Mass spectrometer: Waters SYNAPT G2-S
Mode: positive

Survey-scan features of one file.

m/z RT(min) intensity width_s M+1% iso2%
305.155 5.77 3.8e2 6 - -
183.113 5.77 2.3e2 5 - -
170.095 5.77 2.2e2 4 - -
261.125 5.77 1.8e2 3 - -
384.560 5.78 5.2e2 4 28 -
158.011 5.78 2.4e2 3 - -
768.111 5.78 3.4e2 7 - -
154.123 5.78 2.1e2 4 - -
252.165 5.78 1.4e2 3 - -
446.256 5.78 1.3e2 4 - -
283.172 5.79 4.9e2 6 - -
89.059 5.79 1.4e2 5 - -
281.096 5.79 2.4e2 1 - -
170.126 5.79 2.1e2 5 - -
217.103 5.79 2.0e2 5 - -
838.154 5.80 4.8e2 7 - -
157.974 5.80 1.6e2 1 - -
403.535 5.80 1.6e2 2 - -
126.021 5.80 1.9e2 2 - -
435.568 5.80 1.8e2 1 - -
194.120 5.80 1.9e2 1 - -
215.173 5.80 1.6e2 2 - -
111.091 5.81 3.0e2 2 - -
438.550 5.81 2.6e2 2 - -
128.953 5.81 2.4e2 2 - -
261.125 5.81 2.3e2 4 - -
99.978 5.81 2.1e2 2 - -
384.563 5.81 3.4e2 2 42 -
198.159 5.81 2.7e2 1 - -
158.011 5.82 2.5e2 3 - -
838.146 5.82 2.4e2 3 - -
182.189 5.82 1.6e2 2 - -
283.175 5.82 3.9e2 1 - -
338.964 5.82 1.5e2 2 - -
139.122 5.83 3.6e2 1 - -
214.952 5.83 3.8e2 3 - -
384.560 5.83 3.3e2 3 - -
507.999 5.83 2.5e2 5 - -
199.179 5.83 1.7e2 2 - -
420.080 5.83 1.5e2 3 - -
102.967 5.83 2.4e2 2 - -
197.126 5.84 2.3e2 1 - -
252.167 5.84 1.8e2 2 - -
157.042 5.85 1.6e2 4 - -
339.224 5.85 4.8e2 2 - -
193.128 5.85 3.1e2 1 - -
183.111 5.85 2.6e2 9 - -
305.151 5.86 1.7e2 2 - -
507.991 5.86 1.4e2 2 - -
240.985 5.86 2.0e2 5 - -
172.942 5.87 2.2e2 3 - -
142.033 5.88 1.5e2 2 - -
419.580 5.89 4.1e2 1 - -
187.141 5.89 2.0e2 1 - -
161.096 5.89 1.6e2 3 - -
839.155 5.89 1.4e2 6 - -
150.111 5.89 2.8e2 2 - -
111.091 5.89 2.7e2 2 - -
261.125 5.89 2.3e2 2 - -
155.973 5.89 1.2e2 1 - -
136.061 5.90 4.0e2 1 - -
418.571 5.90 1.7e2 1 - -
104.992 5.90 1.4e2 2 - -
171.149 5.90 2.6e2 1 - -
101.007 5.90 1.6e2 1 - -
448.094 5.90 1.6e2 2 - -
210.111 5.91 1.6e2 3 - -
195.123 5.91 1.5e2 1 - -
158.996 5.91 1.4e2 3 - -
136.075 5.91 1.4e2 2 - -
384.559 5.91 3.0e2 2 - -
301.071 5.91 1.9e2 3 - -
239.172 5.91 1.8e2 8 - -
768.120 5.91 3.0e2 3 - -
769.113 5.91 2.6e2 1 - -
198.159 5.91 2.5e2 2 - -
157.133 5.91 1.6e2 2 - -
132.103 5.91 1.3e2 4 - -
341.089 5.92 1.3e2 3 - -
419.580 5.93 4.0e2 1 - -
149.023 5.93 2.5e2 4 - -
172.942 5.93 1.9e2 2 - -
139.120 5.93 1.5e2 4 - -
768.110 5.94 3.3e2 4 - -
157.974 5.94 2.0e2 11 - -
155.973 5.94 1.5e2 2 - -
101.008 5.95 1.4e2 5 - -
447.591 5.95 2.5e2 1 - -
139.122 5.95 2.4e2 8 - -
256.968 5.95 3.3e2 3 - -
99.978 5.95 1.8e2 3 - -
158.010 5.96 2.1e2 3 - -
126.021 5.96 1.5e2 5 - -
199.179 5.98 1.3e2 3 - -
338.963 5.98 1.2e2 3 - -
187.125 5.98 1.8e2 4 - -
151.115 5.99 1.2e2 1 - -
768.121 5.99 2.4e2 5 - -
838.153 5.99 2.2e2 3 - -
384.558 6.00 2.0e2 1 - -
